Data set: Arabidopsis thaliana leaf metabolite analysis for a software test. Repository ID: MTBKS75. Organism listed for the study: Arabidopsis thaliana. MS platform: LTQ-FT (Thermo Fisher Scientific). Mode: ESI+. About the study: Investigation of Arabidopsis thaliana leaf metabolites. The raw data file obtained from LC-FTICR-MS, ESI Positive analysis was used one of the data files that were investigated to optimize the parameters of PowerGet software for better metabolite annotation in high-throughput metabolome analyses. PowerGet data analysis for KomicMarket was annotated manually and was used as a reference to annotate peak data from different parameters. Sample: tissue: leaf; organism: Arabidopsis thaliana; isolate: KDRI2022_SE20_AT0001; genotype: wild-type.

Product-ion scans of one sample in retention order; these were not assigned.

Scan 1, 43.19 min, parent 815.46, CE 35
m/z (Th), relative abundance
505.21, 6
506.20, 8
523.20, 18
533.25, 12
717.44, 5
729.31, 100
796.39, 17
797.41, 27

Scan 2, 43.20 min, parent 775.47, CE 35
m/z (Th), relative abundance
229.59, 9
293.30, 8
349.34, 20
367.27, 12
443.35, 7
471.34, 12
485.16, 7
518.88, 17
519.50, 17
525.29, 9
551.35, 12
577.48, 20
595.27, 74
613.38, 100
619.49, 8
645.17, 9
659.30, 6
677.45, 9
703.48, 7
721.30, 12
739.13, 14
757.15, 49

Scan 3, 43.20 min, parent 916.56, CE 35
m/z (Th), relative abundance
275.14, 11
349.30, 11
363.19, 6
381.17, 7
413.21, 12
503.34, 27
535.21, 42
557.34, 6
637.35, 21
639.04, 7
653.27, 12
655.37, 17
669.33, 36
671.34, 13
686.66, 14
687.39, 100
701.32, 8
705.06, 10
719.36, 86
849.18, 7
863.20, 5
881.03, 27

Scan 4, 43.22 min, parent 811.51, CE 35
m/z (Th), relative abundance
666.11, 13
680.11, 54
680.99, 18
722.70, 13
723.50, 6
727.62, 4
728.38, 5
736.66, 100
737.40, 37
788.23, 19
789.04, 7
793.49, 10
802.10, 7

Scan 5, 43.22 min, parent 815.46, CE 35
m/z (Th), relative abundance
505.23, 8
506.21, 12
523.23, 20
533.29, 13
579.41, 4
648.32, 10
716.48, 4
717.35, 4
729.32, 100
796.37, 25
797.35, 42

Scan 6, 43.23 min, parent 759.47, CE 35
m/z (Th), relative abundance
276.61, 9
293.14, 15
349.61, 13
441.42, 9
455.28, 11
459.17, 9
465.12, 22
466.06, 9
477.37, 10
479.45, 10
519.36, 10
534.44, 8
535.33, 24
579.26, 30
597.34, 100
615.34, 28
621.41, 12
635.34, 10
685.26, 11
715.43, 10
723.52, 14
741.32, 78

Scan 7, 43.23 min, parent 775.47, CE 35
m/z (Th), relative abundance
251.27, 5
257.27, 5
275.25, 12
293.36, 9
349.30, 24
457.34, 5
471.07, 5
485.51, 7
497.55, 7
515.32, 8
519.23, 23
551.21, 7
577.38, 14
595.32, 43
597.17, 8
613.26, 100
631.32, 8
637.46, 9
721.51, 5
739.17, 16
756.73, 10
757.48, 34

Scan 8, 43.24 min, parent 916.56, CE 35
m/z (Th), relative abundance
275.26, 14
349.34, 8
381.30, 7
413.25, 8
502.83, 11
503.44, 26
535.37, 48
621.41, 13
637.42, 28
639.38, 7
653.35, 11
655.29, 29
669.27, 26
671.31, 16
672.81, 7
686.79, 21
687.41, 100
701.33, 13
704.95, 22
719.29, 98
848.96, 15
881.13, 25

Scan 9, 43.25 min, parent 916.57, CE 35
m/z (Th), relative abundance
291.25, 4
349.22, 7
395.25, 4
413.22, 5
503.34, 26
535.26, 38
621.21, 4
637.26, 18
639.43, 5
653.46, 8
655.32, 11
669.31, 15
671.27, 10
672.95, 7
687.29, 100
701.29, 4
705.24, 13
719.31, 67
848.89, 8
881.12, 12

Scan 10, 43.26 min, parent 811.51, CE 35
m/z (Th), relative abundance
666.10, 15
666.94, 4
680.14, 55
680.95, 19
722.68, 14
723.46, 6
736.42, 47
737.04, 100
788.23, 19
788.88, 10
793.26, 8
793.94, 8
801.97, 8

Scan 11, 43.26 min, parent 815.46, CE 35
m/z (Th), relative abundance
505.22, 23
506.20, 27
507.25, 7
523.22, 41
533.20, 26
549.25, 6
550.33, 8
579.24, 9
580.17, 11
605.25, 7
619.36, 5
647.22, 8
648.31, 26
653.51, 5
665.45, 5
677.35, 12
716.41, 9
717.48, 5
729.34, 100
770.44, 6
796.43, 55
797.41, 75

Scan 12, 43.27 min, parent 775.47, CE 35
m/z (Th), relative abundance
275.09, 10
293.49, 10
349.23, 27
367.48, 16
457.18, 15
465.48, 11
471.49, 8
497.09, 12
515.35, 10
518.40, 12
519.43, 30
551.54, 26
577.23, 15
595.37, 98
597.52, 14
611.28, 12
613.30, 100
623.43, 10
688.99, 8
721.60, 26
739.34, 37
757.34, 82

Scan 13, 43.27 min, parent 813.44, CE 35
m/z (Th), relative abundance
505.23, 66
531.30, 6
549.17, 16
715.38, 16
769.40, 13
795.32, 100

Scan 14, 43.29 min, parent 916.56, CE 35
m/z (Th), relative abundance
275.31, 5
293.23, 4
503.30, 27
535.31, 38
557.19, 5
575.28, 5
619.40, 4
621.37, 6
637.32, 19
639.46, 5
653.43, 8
655.35, 14
669.26, 21
671.30, 9
673.14, 8
687.22, 100
701.19, 6
704.97, 15
719.25, 63
848.95, 9
863.33, 5
881.12, 12

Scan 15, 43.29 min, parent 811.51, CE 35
m/z (Th), relative abundance
666.17, 14
680.15, 49
680.98, 14
723.03, 14
736.71, 100
737.46, 26
788.23, 18
789.02, 5
793.59, 11
802.20, 6

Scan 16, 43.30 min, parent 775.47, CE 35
m/z (Th), relative abundance
275.30, 10
349.14, 15
433.34, 8
453.10, 11
454.50, 6
457.31, 8
465.15, 30
497.19, 11
518.54, 24
519.28, 32
551.28, 22
557.50, 7
577.27, 18
595.39, 91
611.34, 9
612.78, 12
613.40, 100
631.55, 9
655.50, 9
721.24, 8
739.21, 18
757.30, 55

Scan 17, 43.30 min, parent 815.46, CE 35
m/z (Th), relative abundance
505.18, 31
506.19, 34
507.29, 8
515.35, 7
523.22, 50
533.30, 45
549.24, 8
550.28, 13
579.26, 12
580.28, 18
605.31, 13
647.49, 20
648.32, 34
665.34, 10
677.34, 15
716.34, 8
717.38, 7
728.71, 8
729.32, 96
770.39, 16
796.40, 73
797.39, 100

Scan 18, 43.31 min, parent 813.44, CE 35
m/z (Th), relative abundance
505.18, 67
531.18, 6
549.24, 17
715.38, 13
769.40, 23
795.35, 100

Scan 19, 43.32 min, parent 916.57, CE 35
m/z (Th), relative abundance
275.26, 7
349.24, 7
413.12, 7
503.31, 33
519.24, 5
535.28, 33
557.18, 8
621.37, 9
637.29, 21
639.28, 6
653.34, 9
655.30, 25
669.38, 14
671.26, 13
673.28, 7
687.31, 100
701.42, 6
705.11, 14
719.27, 59
831.57, 4
849.03, 6
881.03, 10

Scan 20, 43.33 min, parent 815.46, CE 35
m/z (Th), relative abundance
505.25, 30
506.19, 29
507.23, 8
515.38, 9
523.16, 57
533.24, 36
549.21, 7
550.28, 9
579.43, 15
580.31, 14
605.21, 11
619.26, 12
647.44, 16
648.27, 36
653.48, 8
665.32, 11
677.27, 19
716.36, 10
729.33, 85
770.41, 18
796.38, 67
797.41, 100

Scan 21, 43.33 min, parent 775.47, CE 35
m/z (Th), relative abundance
257.22, 7
275.23, 10
293.29, 6
303.24, 6
321.22, 5
349.22, 13
415.38, 5
465.32, 19
466.58, 7
471.47, 5
493.28, 7
497.32, 10
519.12, 33
539.41, 6
551.60, 8
595.24, 50
613.39, 100
721.41, 9
739.21, 18
756.83, 11
757.49, 36
758.37, 6

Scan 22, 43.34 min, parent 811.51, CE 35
m/z (Th), relative abundance
308.17, 4
666.18, 13
680.22, 61
680.98, 14
722.90, 17
728.17, 6
736.32, 15
736.96, 100
738.00, 8
788.53, 27
793.62, 10
802.04, 4

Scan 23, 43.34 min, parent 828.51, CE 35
m/z (Th), relative abundance
505.17, 100
533.26, 22
535.22, 11
536.79, 11
537.40, 18
565.22, 47
667.44, 4
769.26, 8
797.45, 5

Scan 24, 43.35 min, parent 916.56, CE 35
m/z (Th), relative abundance
349.15, 11
381.42, 9
413.23, 13
503.34, 36
535.27, 38
637.35, 22
639.27, 14
653.39, 13
655.22, 20
669.13, 15
670.81, 9
671.55, 16
672.95, 11
686.73, 16
687.36, 100
701.22, 9
704.62, 13
705.24, 8
719.20, 86
830.55, 9
849.20, 11
881.13, 21

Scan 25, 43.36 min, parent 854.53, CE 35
m/z (Th), relative abundance
276.26, 30
283.20, 43
303.88, 31
349.33, 48
355.62, 30
529.24, 78
533.59, 35
541.28, 72
559.38, 38
583.61, 38
609.26, 41
639.42, 30
657.05, 56
687.78, 48
728.29, 36
766.25, 42
783.40, 32
795.45, 27
808.73, 38
822.14, 51
824.48, 26
836.01, 100

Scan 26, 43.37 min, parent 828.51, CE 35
m/z (Th), relative abundance
505.21, 100
533.19, 16
535.21, 6
537.11, 19
565.25, 51
769.34, 5

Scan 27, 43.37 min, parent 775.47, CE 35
m/z (Th), relative abundance
373.26, 8
453.24, 9
465.30, 23
472.26, 9
497.23, 16
499.21, 9
503.38, 20
518.34, 15
519.37, 32
551.29, 32
563.12, 9
564.11, 11
577.30, 10
595.35, 84
597.33, 14
613.26, 100
677.25, 12
683.46, 15
721.33, 10
739.34, 16
757.07, 48
757.69, 25

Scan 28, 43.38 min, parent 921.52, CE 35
m/z (Th), relative abundance
385.22, 14
469.23, 14
529.41, 20
553.26, 15
565.34, 45
575.33, 12
581.25, 17
593.27, 32
597.31, 32
609.28, 53
637.41, 22
665.36, 16
677.36, 31
679.43, 16
693.31, 53
707.34, 36
725.41, 19
749.47, 100
835.50, 25
873.49, 25
889.54, 49
903.44, 60

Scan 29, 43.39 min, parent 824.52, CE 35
m/z (Th), relative abundance
331.53, 4
403.18, 4
533.42, 8
553.24, 4
559.60, 7
595.54, 6
613.28, 16
644.50, 6
645.12, 17
661.25, 5
663.82, 7
693.41, 6
711.53, 6
738.30, 9
766.14, 6
788.50, 17
790.33, 30
806.33, 100

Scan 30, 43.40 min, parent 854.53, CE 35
m/z (Th), relative abundance
267.41, 23
344.11, 23
486.43, 44
529.05, 40
533.37, 50
545.27, 40
559.41, 100
561.37, 39
563.30, 25
596.49, 32
625.19, 32
643.03, 28
691.74, 32
694.09, 22
715.49, 25
738.26, 31
766.53, 33
783.34, 33
794.47, 33
822.10, 50
827.57, 34
836.07, 37

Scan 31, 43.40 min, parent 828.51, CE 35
m/z (Th), relative abundance
505.26, 100
533.26, 10
537.26, 14
565.25, 54

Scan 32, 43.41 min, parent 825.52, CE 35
m/z (Th), relative abundance
319.23, 34
321.31, 12
331.39, 16
483.94, 9
504.79, 12
533.28, 39
561.08, 12
567.41, 12
653.46, 18
663.46, 35
684.74, 9
687.73, 15
694.89, 17
697.31, 24
711.23, 14
713.47, 31
744.42, 16
751.37, 14
773.49, 24
776.57, 16
780.19, 10
807.26, 100

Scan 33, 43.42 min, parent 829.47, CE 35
m/z (Th), relative abundance
505.24, 100
533.23, 11
537.28, 17
565.28, 46
769.38, 9
797.35, 7

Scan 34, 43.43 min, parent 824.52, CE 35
m/z (Th), relative abundance
362.96, 4
417.76, 5
531.28, 6
533.24, 9
547.34, 5
595.34, 12
613.31, 30
626.26, 4
644.81, 22
668.95, 4
684.86, 4
726.20, 6
747.11, 4
771.64, 7
788.68, 6
790.46, 26
802.40, 4
805.71, 12
806.43, 100

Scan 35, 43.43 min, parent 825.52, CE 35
m/z (Th), relative abundance
283.31, 29
308.41, 13
332.19, 14
377.15, 12
407.36, 12
473.23, 19
483.12, 12
501.42, 20
533.26, 100
607.32, 13
653.30, 19
713.75, 12
737.89, 29
742.81, 15
753.41, 13
775.40, 26
785.39, 34
788.83, 22
791.51, 43
806.53, 19
807.40, 56
808.37, 23

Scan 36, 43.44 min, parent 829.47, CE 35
m/z (Th), relative abundance
505.20, 100
533.22, 8
537.31, 14
565.25, 47
769.37, 6
797.41, 5

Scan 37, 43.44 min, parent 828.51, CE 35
m/z (Th), relative abundance
505.19, 100
533.25, 7
537.06, 8
565.31, 51
667.46, 4

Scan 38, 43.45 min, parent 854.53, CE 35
m/z (Th), relative abundance
257.99, 38
275.30, 35
319.47, 30
381.59, 41
503.28, 29
543.18, 32
553.30, 76
562.37, 56
563.28, 100
580.48, 32
598.53, 32
639.54, 73
643.27, 28
657.62, 50
683.52, 52
737.59, 39
738.45, 53
769.51, 48
801.64, 30
804.41, 30
835.79, 73
836.42, 94

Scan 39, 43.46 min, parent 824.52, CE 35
m/z (Th), relative abundance
522.32, 8
572.08, 4
580.12, 4
613.33, 15
644.25, 10
645.03, 20
726.27, 5
788.29, 6
790.37, 31
805.82, 15
806.50, 100
807.99, 5

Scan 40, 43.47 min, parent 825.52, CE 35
m/z (Th), relative abundance
332.65, 12
389.47, 14
422.23, 23
427.17, 15
450.92, 34
533.27, 64
542.38, 19
561.17, 19
615.19, 15
627.59, 21
663.32, 26
739.91, 29
743.19, 35
745.60, 13
747.26, 18
751.31, 38
766.56, 15
789.44, 16
791.54, 26
802.28, 16
806.92, 49
807.53, 100

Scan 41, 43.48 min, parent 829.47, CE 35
m/z (Th), relative abundance
505.24, 100
533.22, 7
537.17, 11
565.27, 43
769.42, 4

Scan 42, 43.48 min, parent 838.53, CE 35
m/z (Th), relative abundance
275.19, 14
533.22, 17
547.30, 42
553.40, 21
577.54, 17
579.40, 19
595.14, 18
613.28, 15
623.35, 76
641.25, 100
658.82, 27
665.25, 28
707.80, 17
748.97, 24
751.37, 33
778.57, 15
785.44, 23
791.43, 21
802.68, 33
803.29, 58
819.39, 40
820.46, 27

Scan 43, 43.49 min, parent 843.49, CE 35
m/z (Th), relative abundance
533.24, 100
551.24, 43

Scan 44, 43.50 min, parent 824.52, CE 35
m/z (Th), relative abundance
357.09, 5
426.38, 5
554.72, 6
595.20, 6
645.24, 15
726.27, 5
749.71, 4
769.82, 5
789.84, 7
790.51, 21
792.44, 4
806.42, 100

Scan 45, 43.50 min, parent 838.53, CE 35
m/z (Th), relative abundance
349.30, 24
493.56, 29
526.06, 26
533.27, 56
547.14, 36
554.42, 33
623.36, 67
635.43, 21
636.41, 26
637.36, 23
641.11, 100
653.71, 22
658.92, 89
676.74, 22
777.85, 21
779.54, 23
784.79, 24
785.45, 32
802.81, 70
803.57, 29
819.43, 41
820.48, 52

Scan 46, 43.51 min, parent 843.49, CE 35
m/z (Th), relative abundance
533.22, 100
551.25, 46

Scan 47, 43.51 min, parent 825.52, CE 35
m/z (Th), relative abundance
290.40, 12
331.46, 20
347.39, 14
409.83, 14
415.79, 16
470.25, 48
477.56, 24
533.22, 57
551.28, 13
561.31, 44
566.47, 13
613.05, 16
678.37, 14
695.58, 13
702.33, 13
727.34, 18
737.48, 18
744.93, 36
751.20, 20
780.37, 22
804.96, 44
807.22, 100

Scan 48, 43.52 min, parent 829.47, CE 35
m/z (Th), relative abundance
505.17, 100
533.26, 6
537.23, 9
565.24, 43
797.36, 4

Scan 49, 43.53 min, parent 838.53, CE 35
m/z (Th), relative abundance
349.54, 38
432.73, 18
455.19, 31
513.45, 23
523.24, 15
533.26, 78
547.24, 100
569.93, 37
623.40, 17
636.31, 47
641.20, 96
654.46, 16
657.60, 19
659.35, 33
676.28, 17
678.39, 22
697.23, 16
792.48, 19
805.42, 16
806.32, 16
814.51, 17
820.17, 42

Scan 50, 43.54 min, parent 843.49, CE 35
m/z (Th), relative abundance
533.23, 100
551.30, 43

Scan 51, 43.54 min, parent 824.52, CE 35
m/z (Th), relative abundance
391.37, 12
396.24, 6
533.29, 21
554.60, 8
555.40, 7
607.31, 7
644.94, 30
654.39, 9
661.38, 15
676.85, 9
681.17, 9
694.44, 10
740.37, 16
741.83, 15
751.88, 6
765.23, 13
775.28, 6
782.47, 11
790.28, 21
794.41, 22
806.32, 100
824.45, 7

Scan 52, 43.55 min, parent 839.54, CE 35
m/z (Th), relative abundance
430.16, 4
482.90, 6
533.36, 100
534.40, 7
547.20, 73
613.45, 5
651.28, 5
655.32, 5
657.78, 4
681.43, 6
734.79, 5
765.03, 4
816.16, 5
821.23, 6

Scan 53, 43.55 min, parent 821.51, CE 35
m/z (Th), relative abundance
396.28, 33
478.25, 40
493.24, 19
543.28, 38
569.48, 18
623.15, 41
623.92, 20
641.30, 50
659.52, 31
668.35, 36
676.86, 46
682.54, 97
712.28, 22
724.99, 23
734.04, 19
735.56, 25
738.89, 21
795.20, 25
804.19, 100
804.88, 19
812.60, 99
813.35, 43

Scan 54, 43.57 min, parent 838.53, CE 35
m/z (Th), relative abundance
309.05, 21
320.99, 15
358.21, 15
511.35, 14
533.20, 85
545.25, 15
547.43, 32
553.59, 100
567.35, 15
595.34, 15
623.48, 15
633.90, 17
641.41, 17
657.18, 21
694.44, 38
719.60, 34
777.62, 15
785.24, 39
800.96, 28
802.96, 44
820.05, 19
820.72, 21

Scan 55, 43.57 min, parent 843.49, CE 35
m/z (Th), relative abundance
533.23, 100
551.27, 51

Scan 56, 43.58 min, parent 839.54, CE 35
m/z (Th), relative abundance
533.34, 89
534.33, 5
547.22, 100
582.42, 6
623.50, 7
685.43, 7
708.75, 5
713.37, 4
722.46, 7
821.68, 21

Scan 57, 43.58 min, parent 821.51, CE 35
m/z (Th), relative abundance
275.46, 43
349.41, 20
441.91, 21
520.34, 24
554.78, 20
569.18, 55
623.24, 38
631.06, 28
631.89, 36
641.33, 30
648.54, 24
657.82, 52
676.82, 33
677.57, 66
682.25, 77
702.49, 66
739.40, 51
803.58, 30
804.26, 25
805.48, 29
812.40, 100
813.37, 47

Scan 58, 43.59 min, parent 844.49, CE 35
m/z (Th), relative abundance
533.24, 100
534.23, 45
551.25, 66
552.28, 24

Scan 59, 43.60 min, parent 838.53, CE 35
m/z (Th), relative abundance
290.11, 24
349.44, 13
351.15, 13
504.63, 26
526.58, 24
533.27, 41
540.69, 27
547.35, 31
547.98, 39
553.70, 100
563.81, 28
653.30, 21
659.12, 24
695.23, 13
720.29, 21
736.56, 12
752.69, 23
773.52, 18
777.72, 28
802.84, 41
805.84, 43
820.43, 36

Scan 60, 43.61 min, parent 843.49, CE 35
m/z (Th), relative abundance
533.24, 100
551.24, 73
773.30, 5

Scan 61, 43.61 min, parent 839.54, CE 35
m/z (Th), relative abundance
244.84, 6
339.23, 5
495.32, 5
531.40, 4
533.23, 100
547.20, 62
624.43, 4
656.26, 4
682.71, 4
696.39, 6
719.21, 4
795.82, 6
803.40, 5
807.36, 6
821.44, 7
822.99, 5

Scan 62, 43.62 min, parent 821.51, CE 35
m/z (Th), relative abundance
471.49, 21
511.32, 29
551.31, 26
564.81, 16
569.28, 41
623.26, 50
641.24, 26
659.34, 47
668.40, 48
680.38, 16
682.55, 100
712.73, 22
717.03, 18
724.96, 28
733.47, 53
738.98, 25
798.95, 19
803.44, 38
804.28, 41
810.22, 18
812.59, 42
813.45, 31

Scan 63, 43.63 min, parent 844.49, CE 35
m/z (Th), relative abundance
533.29, 100
534.23, 30
551.20, 82
552.24, 25
